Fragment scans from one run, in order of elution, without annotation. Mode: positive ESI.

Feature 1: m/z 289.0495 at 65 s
261.0548/1.000;279.0653/0.333;192.0333/0.120;215.0495/0.091;217.0652/0.076;243.0437/0.076;174.0229/0.073;233.0596/0.040;84.9600/0.039;207.0207/0.036;284.0705/0.030;220.0283/0.029;206.0495/0.025;236.0237/0.024

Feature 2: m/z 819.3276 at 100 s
421.1585/1.000;206.0427/0.183;221.0667/0.104;234.0739/0.081;222.0737/0.079;403.1478/0.072;208.0582/0.066;341.1111/0.044;361.1375/0.031;179.0553/0.024

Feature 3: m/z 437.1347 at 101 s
208.0582/1.000;437.1310/0.455;419.1151/0.218;268.0500/0.192;192.0632/0.182;286.0588/0.086;134.0213/0.078;148.0368/0.038;180.0635/0.035;377.1098/0.028;373.0692/0.026

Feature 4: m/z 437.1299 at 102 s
208.0581/1.000;437.1299/0.594;419.1124/0.401;268.0475/0.306;192.0627/0.302;286.0587/0.059;148.0371/0.050;134.0207/0.047;334.0233/0.043;222.0723/0.043;240.0528/0.038;176.0603/0.038;77.9713/0.036;199.8568/0.036

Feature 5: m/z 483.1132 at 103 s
483.1068/1.000;419.1131/0.287;437.1244/0.157;159.0263/0.136;268.0490/0.115;163.0381/0.071;321.0784/0.057;347.0724/0.040;286.0590/0.040;131.8882/0.019;121.0285/0.018;120.0504/0.016;78.8993/0.015

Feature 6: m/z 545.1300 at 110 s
545.1296/1.000;481.1317/0.484;363.0703/0.128;347.0750/0.119;319.0770/0.050;499.1100/0.046;515.2358/0.035;303.9139/0.032;183.9853/0.031;132.9483/0.028

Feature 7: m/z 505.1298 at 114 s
163.0394/1.000;181.0529/0.410;133.0318/0.089;145.0286/0.052;287.1100/0.050;307.0803/0.047;325.0916/0.040;213.0667/0.031;135.0437/0.029;81.0337/0.029;99.0442/0.025;115.0212/0.023

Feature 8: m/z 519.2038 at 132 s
204.0658/1.000;177.0548/0.583;172.0394/0.182;145.0286/0.143;181.0531/0.119;166.0868/0.073;163.0426/0.066;357.1454/0.054;138.0914/0.038;321.0968/0.030;190.0499/0.030;117.0337/0.022;339.1081/0.021

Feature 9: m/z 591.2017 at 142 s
591.2053/1.000;232.0710/0.361;203.0529/0.324;545.1209/0.077;459.1651/0.040;381.1295/0.038;201.0370/0.033;185.0428/0.029;233.0796/0.029;113.0215/0.027;350.9545/0.027;137.0594/0.027;238.0387/0.025;383.0795/0.021

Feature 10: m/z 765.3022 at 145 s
234.0740/1.000;228.0632/0.178;391.1477/0.128;179.0558/0.093;733.2641/0.051;765.2986/0.043;322.0926/0.025

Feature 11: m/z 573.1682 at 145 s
573.1694/1.000;379.0895/0.285;397.1023/0.233;212.0919/0.078;194.0805/0.076;541.1385/0.069;485.0577/0.055;412.9611/0.054;215.9241/0.051;246.9013/0.050;195.0846/0.049;509.1777/0.046;180.8840/0.045;465.8575/0.045

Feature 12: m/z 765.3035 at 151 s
234.0738/1.000;228.0634/0.313;179.0557/0.117;391.1514/0.068;234.0967/0.050;208.0587/0.037;565.7413/0.035;683.3688/0.033;706.0614/0.033;266.8668/0.033;300.3003/0.032;521.0884/0.031;727.8812/0.030;365.1123/0.030

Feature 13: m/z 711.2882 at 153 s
301.1176/1.000;319.1289/0.981;182.0811/0.912;163.0392/0.854;194.0810/0.737;212.0915/0.591;259.1083/0.445;325.1183/0.324;311.1026/0.233;152.0701/0.180;255.1132/0.117;138.0546/0.115;333.1455/0.100;399.1540/0.096

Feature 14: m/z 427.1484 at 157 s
427.1474/1.000;395.1210/0.465;163.0390/0.151;242.0667/0.125;242.0439/0.073;367.1246/0.053;377.1314/0.051;352.1040/0.034;97.9270/0.033;90.9563/0.032;162.8613/0.030

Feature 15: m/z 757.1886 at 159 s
163.0391/1.000;313.0704/0.721;283.0598/0.371;337.0694/0.315;415.1022/0.173;433.1110/0.159;367.0814/0.139;397.0916/0.128;379.0795/0.124;184.0735/0.082;145.0285/0.073;135.0438/0.072;182.0817/0.071;147.0442/0.070

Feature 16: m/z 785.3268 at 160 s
226.1077/1.000;333.1447/0.265;303.1333/0.241;332.1366/0.217;349.1398/0.212;534.1868/0.176;371.1217/0.164;319.1300/0.152;331.1284/0.144;339.0982/0.121;315.1351/0.087;566.2114/0.086;182.0818/0.081;564.1958/0.079

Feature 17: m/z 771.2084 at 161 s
177.0548/1.000;313.0705/0.351;145.0285/0.233;283.0601/0.199;194.0813/0.162;337.0707/0.149;212.0919/0.130;371.1242/0.094;433.1135/0.084;415.1027/0.083;367.0816/0.079;182.0814/0.077;379.0820/0.075;373.1401/0.074

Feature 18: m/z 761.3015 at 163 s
179.0554/1.000;248.0894/0.753;761.3005/0.202;180.0632/0.172;380.1344/0.144;405.1634/0.131;148.0369/0.071;379.1267/0.061;536.1995/0.025;162.0526/0.023;222.0744/0.023

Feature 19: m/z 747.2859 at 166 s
361.0799/1.000;747.2854/0.577;234.0739/0.565;715.2595/0.235;179.0555/0.226;317.0893/0.159;393.1068/0.134;683.2354/0.120;391.1486/0.070;339.0961/0.058;518.1561/0.055;639.2430/0.054;380.1327/0.050;299.0753/0.044

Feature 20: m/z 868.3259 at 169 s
563.1904/1.000;564.1981/0.294;578.1757/0.153;502.1608/0.106;136.0756/0.092;531.1616/0.082;430.1400/0.081;164.0706/0.080;532.1697/0.076;488.1423/0.071;461.1551/0.063;656.2148/0.061;472.1510/0.039;492.1786/0.035

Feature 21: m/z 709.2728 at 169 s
339.0979/1.000;204.0656/0.230;371.1240/0.183;311.1021/0.173;357.1079/0.141;536.2020/0.110;504.1766/0.099;166.0864/0.099;495.1618/0.097;323.1031/0.081;138.0915/0.080;265.0968/0.074;293.0924/0.072;321.0865/0.065

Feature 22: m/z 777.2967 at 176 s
391.0904/1.000;423.1166/0.340;347.1007/0.308;777.2966/0.261;588.1956/0.239;332.0768/0.215;369.1059/0.074;329.0877/0.064;556.1697/0.059;589.2057/0.058;390.0835/0.057;422.1092/0.057;745.2694/0.056;620.2213/0.049

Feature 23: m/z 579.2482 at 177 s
177.0547/1.000;163.0392/0.432;145.0285/0.254;321.0969/0.051;117.0335/0.042;339.1077/0.039;307.0808/0.028;121.0650/0.027;81.0337/0.021

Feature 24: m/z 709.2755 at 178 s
204.0658/1.000;520.2082/0.575;339.0978/0.417;367.1294/0.250;552.2364/0.170;339.1352/0.163;325.1183/0.156;172.0394/0.140;355.1295/0.107;318.1213/0.100;166.0864/0.084;371.1240/0.081;488.1827/0.081;357.1459/0.079

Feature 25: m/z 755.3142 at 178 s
566.2150/1.000;369.1087/0.857;401.1344/0.402;368.1001/0.361;315.0975/0.253;598.2423/0.205;534.1861/0.188;400.1259/0.152;341.1140/0.132;347.1240/0.126;220.0974/0.122;387.1190/0.105;506.1920/0.069;325.1190/0.063

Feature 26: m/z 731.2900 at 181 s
542.1907/1.000;731.2895/0.744;163.0393/0.491;516.2106/0.464;358.1131/0.413;357.1101/0.379;574.2141/0.378;699.2674/0.314;514.1950/0.309;287.1026/0.245;548.1633/0.217;498.1991/0.215;164.0426/0.212;305.1125/0.115

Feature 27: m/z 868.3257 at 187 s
563.1902/1.000;564.1990/0.346;578.1779/0.305;164.0704/0.178;492.1757/0.103;460.1490/0.088;502.1607/0.086;531.1638/0.081;461.1604/0.043;136.0759/0.042;606.2300/0.037;470.1362/0.036;297.1445/0.036;552.2006/0.035

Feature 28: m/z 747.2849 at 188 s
429.1637/1.000;566.1750/0.892;747.2852/0.688;179.0554/0.373;300.0840/0.193;378.0829/0.173;299.0764/0.168;369.1432/0.126;273.0964/0.120;272.0894/0.104;534.1424/0.097;410.1056/0.095;715.2607/0.075;341.1123/0.072

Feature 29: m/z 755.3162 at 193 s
417.1293/1.000;598.2401/0.840;566.2161/0.518;305.1133/0.280;287.1029/0.246;306.0964/0.214;385.1035/0.191;280.1182/0.160;508.1710/0.091;136.0756/0.088;432.1516/0.085;276.0870/0.080;534.1854/0.080;387.1542/0.070

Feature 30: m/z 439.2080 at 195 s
271.1078/1.000;287.1035/0.556;299.1032/0.334;245.0915/0.307;335.1248/0.299;318.1212/0.290;317.1139/0.281;257.0921/0.253;229.0971/0.243;281.0922/0.224;305.1140/0.197;243.1133/0.179;300.1105/0.165;256.0843/0.143

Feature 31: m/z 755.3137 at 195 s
417.1294/1.000;598.2401/0.985;566.2141/0.336;305.1135/0.281;287.1031/0.260;385.1031/0.240;306.0969/0.222;280.1173/0.181;212.0920/0.143;136.0759/0.131;194.0812/0.125;387.1545/0.117;534.1883/0.093;182.0812/0.093

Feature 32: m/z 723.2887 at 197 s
566.2137/1.000;534.1870/0.233;306.0966/0.117;248.0921/0.064;280.1176/0.061;502.1595/0.050;301.1187/0.044;474.1672/0.037;278.0642/0.030;442.1398/0.029;287.1026/0.028;506.1904/0.028;305.1141/0.027;456.1540/0.023

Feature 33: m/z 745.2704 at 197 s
574.1800/1.000;745.2692/0.369;588.1954/0.318;329.0865/0.312;314.0632/0.276;542.1537/0.207;589.2028/0.161;302.1000/0.146;557.1772/0.069;327.0952/0.063;288.0842/0.048;163.0389/0.047;701.2374/0.041;514.1545/0.038

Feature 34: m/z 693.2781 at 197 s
250.1076/1.000;218.0818/0.689;305.1133/0.549;287.1025/0.425;339.1344/0.297;504.1781/0.223;236.0925/0.194;357.1466/0.190;536.2006/0.178;371.1613/0.087;136.0761/0.086;154.0494/0.072;351.0961/0.069;488.1808/0.059

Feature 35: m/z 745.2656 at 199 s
179.0555/1.000;248.0899/0.718;574.1796/0.404;314.0624/0.079;405.1635/0.078;180.0633/0.072;163.0390/0.064;364.1393/0.063;329.0860/0.059;588.1951/0.053;302.0963/0.048;569.9141/0.048;425.2697/0.043;167.8856/0.041

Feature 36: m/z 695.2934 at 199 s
274.1073/1.000;466.1980/0.634;345.1454/0.453;327.1355/0.436;359.1599/0.369;344.1369/0.233;313.1173/0.140;506.1902/0.106;204.0670/0.094;299.2860/0.080;434.1719/0.076;453.4730/0.072;645.2585/0.070;318.1240/0.069

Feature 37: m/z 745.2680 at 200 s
179.0555/1.000;248.0896/0.690;364.1389/0.135;574.1782/0.122;180.0632/0.120;405.1624/0.089;148.0369/0.081;588.1958/0.056;363.1332/0.054;520.2067/0.023;163.0391/0.022

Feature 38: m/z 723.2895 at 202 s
566.2137/1.000;534.1874/0.259;306.0969/0.126;280.1178/0.074;248.0917/0.070;502.1609/0.059;474.1693/0.047;204.0655/0.047;301.1182/0.044;278.0662/0.038;506.1915/0.030;287.1022/0.029;456.1571/0.028;442.1387/0.025

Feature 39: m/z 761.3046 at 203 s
761.3022/1.000;613.2990/0.458;717.3113/0.348;657.2877/0.239;572.1323/0.123;558.2415/0.121;590.1487/0.118;604.1643/0.074;694.4501/0.071;477.8845/0.064;627.4313/0.063;409.3734/0.063;500.5070/0.061;163.0397/0.059

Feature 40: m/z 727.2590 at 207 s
480.1532/1.000;539.1671/0.845;570.1848/0.816;727.2583/0.692;571.1934/0.327;556.1685/0.255;524.1422/0.250;495.1794/0.208;177.0544/0.198;482.1701/0.107;161.0600/0.075;512.1798/0.074;452.1572/0.073;391.0911/0.073

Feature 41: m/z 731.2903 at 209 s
234.0740/1.000;361.0804/0.281;179.0553/0.143;731.2899/0.138;364.1400/0.119;391.1480/0.092;699.2623/0.067;317.0891/0.054;458.1698/0.040;667.2377/0.037;345.1220/0.037;393.1058/0.034;421.1366/0.028;422.1445/0.026

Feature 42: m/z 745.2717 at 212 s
248.0894/1.000;574.1803/0.773;329.0872/0.297;588.1967/0.265;314.0629/0.250;172.0735/0.161;589.2020/0.148;542.1511/0.145;597.3117/0.070;641.2906/0.061;163.0396/0.052;405.1616/0.050;309.0830/0.046;542.2368/0.044

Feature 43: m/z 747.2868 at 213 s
411.1527/1.000;379.1255/0.318;747.2914/0.280;576.1922/0.215;590.2125/0.196;365.1106/0.161;364.1036/0.156;397.1384/0.153;568.2255/0.150;591.2165/0.122;248.0889/0.094;249.0928/0.058;544.1644/0.054;729.3104/0.035

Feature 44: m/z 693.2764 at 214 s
204.0658/1.000;318.1211/0.338;300.1102/0.255;172.0395/0.183;272.1156/0.120;341.1500/0.117;287.1028/0.096;230.1052/0.092;258.0998/0.089;271.1077/0.088;309.1237/0.079;336.1314/0.058;108.0810/0.047;305.1125/0.045

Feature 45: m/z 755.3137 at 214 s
194.0814/1.000;212.0921/0.974;355.1293/0.826;357.1449/0.715;325.1183/0.580;295.1078/0.526;319.1291/0.396;182.0813/0.389;323.1021/0.346;301.1180/0.307;387.1565/0.271;550.2180/0.243;152.0706/0.231;327.1338/0.229

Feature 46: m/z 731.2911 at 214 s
361.0803/1.000;731.2883/0.639;699.2648/0.290;179.0559/0.219;667.2425/0.088;393.1038/0.074;339.0947/0.069;473.1541/0.069;263.0598/0.065;518.1535/0.061;488.2122/0.061;646.3461/0.060;412.3060/0.056;115.8950/0.054

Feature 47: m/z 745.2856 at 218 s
597.3035/1.000;248.0889/0.948;641.2933/0.849;701.3107/0.846;574.1815/0.648;589.1997/0.353;542.2386/0.249;588.1960/0.205;301.7144/0.182;240.1467/0.172;167.8028/0.143

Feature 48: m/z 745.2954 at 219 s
745.2983/1.000;248.0901/0.409;701.3148/0.301;597.3033/0.288;641.2933/0.256;574.1779/0.250;542.2485/0.236;207.0652/0.108;735.0779/0.081;379.1243/0.076;737.4755/0.075;432.9980/0.073;447.6786/0.071;112.0802/0.055

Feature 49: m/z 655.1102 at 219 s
655.1103/1.000;255.0164/0.455;579.1008/0.281;179.0090/0.204;423.1259/0.175;163.0394/0.099;405.1158/0.097;173.0957/0.084;216.1110/0.072;187.1113/0.072;215.1080/0.063;272.9817/0.062;160.9972/0.055;196.9736/0.052

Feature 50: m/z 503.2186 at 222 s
459.2202/1.000;503.2117/0.809;417.2103/0.313;439.1110/0.230;471.1384/0.204;457.1226/0.174;255.1563/0.112;283.1528/0.061;351.0972/0.055;379.0940/0.046;411.1143/0.023;407.0847/0.020

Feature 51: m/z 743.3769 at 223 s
683.3417/1.000;699.3004/0.747;595.2894/0.546;639.2808/0.429;540.2307/0.342;351.1421/0.253;525.2097/0.221;389.1578/0.069;539.2264/0.066;273.1107/0.063;622.6324/0.059;407.1689/0.058;565.3829/0.053;286.2787/0.053

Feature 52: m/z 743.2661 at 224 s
743.2734/1.000;683.3416/0.722;699.2993/0.616;595.2853/0.603;639.2759/0.460;351.1424/0.211;540.2350/0.207;525.2099/0.071;595.1955/0.065;173.0962/0.059;539.2248/0.051;216.1088/0.047;185.9270/0.044;170.0680/0.043

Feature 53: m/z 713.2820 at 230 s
557.2140/1.000;466.1740/0.932;525.1850/0.806;329.0889/0.738;542.1901/0.459;481.1981/0.361;556.2040/0.344;713.2778/0.296;510.1633/0.287;468.1870/0.209;357.1071/0.205;524.1817/0.114;498.1981/0.090;480.1937/0.071

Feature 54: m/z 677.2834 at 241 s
250.1074/1.000;218.0816/0.935;289.1181/0.825;271.1085/0.431;339.1340/0.347;236.0923/0.303;488.1840/0.266;520.2104/0.250;243.1139/0.146;351.0987/0.144;321.1230/0.135;357.1449/0.123;371.1624/0.079;264.0875/0.052

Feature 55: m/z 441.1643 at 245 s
409.1375/1.000;377.1107/0.936;345.0858/0.219;349.1163/0.080;381.1425/0.060;441.1675/0.049;359.1026/0.048;333.1212/0.046;394.1162/0.038;80.1029/0.031

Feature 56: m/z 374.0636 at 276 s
98.9842/1.000;174.9923/0.218;252.9965/0.115;176.9889/0.099;250.9998/0.073;329.0041/0.046

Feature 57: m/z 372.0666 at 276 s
98.9842/1.000;174.9922/0.337;251.0006/0.210;327.0083/0.051

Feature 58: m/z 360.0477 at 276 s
98.9842/1.000;174.9921/0.261;176.9900/0.180;252.9979/0.125;329.0061/0.108;250.9993/0.049

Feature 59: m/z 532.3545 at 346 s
375.1722/1.000;319.1093/0.448;431.2342/0.386;487.2979/0.351;263.0467/0.229;532.3554/0.196;95.0857/0.049;93.0697/0.049;301.8055/0.030

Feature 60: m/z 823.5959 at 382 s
331.2628/1.000;661.5375/0.832;313.2758/0.232;303.2675/0.108;627.0280/0.071;668.1744/0.071;179.1434/0.069;459.9105/0.069;91.9153/0.065;152.8805/0.059;179.2037/0.057;95.0857/0.055

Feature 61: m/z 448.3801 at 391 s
153.0547/1.000;417.3347/0.451;165.0909/0.342;430.3824/0.271;193.0862/0.247;164.0833/0.067;207.1017/0.055;137.0599/0.054;151.0753/0.049;389.3444/0.049;179.0689/0.045;303.2223/0.044;163.0760/0.040;175.8545/0.037

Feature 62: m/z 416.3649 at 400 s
151.0756/1.000;416.3653/0.861;191.1067/0.284;150.0677/0.238;152.0834/0.117;164.0835/0.063;177.0910/0.047;122.0723/0.032;123.0805/0.030;205.1225/0.028

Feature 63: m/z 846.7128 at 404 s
416.3651/1.000;151.0757/0.485;191.1068/0.154;150.0680/0.049;107.0856/0.048;95.0856/0.036;109.1007/0.034;416.4205/0.032;135.1167/0.032;164.0828/0.032;737.2040/0.032

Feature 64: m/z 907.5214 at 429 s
569.2039/1.000;629.2230/0.308;597.2012/0.176;496.1670/0.139;541.2116/0.131;628.2180/0.107;495.1679/0.095;467.1709/0.040;512.2060/0.028;441.1941/0.026;335.9740/0.023;359.9135/0.023;468.1862/0.021;747.9409/0.021

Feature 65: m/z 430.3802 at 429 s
165.0912/1.000;430.3806/0.520;164.0835/0.464;205.1222/0.109;166.0948/0.062;136.0886/0.060;177.0919/0.029;163.1120/0.026

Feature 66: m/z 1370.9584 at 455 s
495.2668/1.000;663.4556/0.663;551.3278/0.470;607.3901/0.439;439.2025/0.376;383.1405/0.248;1053.8689/0.042;376.0562/0.037;457.2729/0.036;246.2256/0.035;135.8298/0.031

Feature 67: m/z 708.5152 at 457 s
495.2667/1.000;607.3918/0.686;551.3288/0.624;439.2038/0.540;663.4549/0.408;134.9819/0.299;596.4752/0.274;383.1409/0.218;327.0780/0.116;579.5263/0.043;574.4907/0.032;95.0859/0.030;551.5043/0.025;87.9441/0.021

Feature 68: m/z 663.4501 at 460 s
495.2661/1.000;439.2045/0.730;551.3325/0.570;383.1420/0.430;607.3911/0.327;327.0784/0.277;109.1007/0.074;369.7236/0.073;559.8975/0.064;91.9096/0.057;151.0343/0.053;130.0540/0.051;86.9022/0.051

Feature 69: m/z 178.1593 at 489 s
178.1591/1.000;131.9743/0.153;149.9852/0.091;119.0495/0.087;88.0217/0.062;159.9697/0.025;172.9523/0.020;89.9640/0.018;113.9640/0.017;91.0542/0.016;90.9477/0.012

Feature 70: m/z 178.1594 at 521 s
178.1592/1.000;119.0493/0.176;91.0544/0.061;131.9740/0.045;149.9848/0.040;88.0217/0.029;172.9524/0.012;159.9697/0.012;90.9480/0.009

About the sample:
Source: Cucumis melo (melon)
Acquired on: Q Exactive
Study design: Melon leaves were inoculated with Pseudomonas chlororaphis, Bacbacillus subtilis, a triple mutant, or combinations, to see how bacterization changes the leaf metabolome. Untreated leaves serve as controls, sampled 5 days after treatment.
Run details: material: leaves; time: 5 days; treatment: Bacillus subtilis triple mutant alone
Project: bacterized leaves
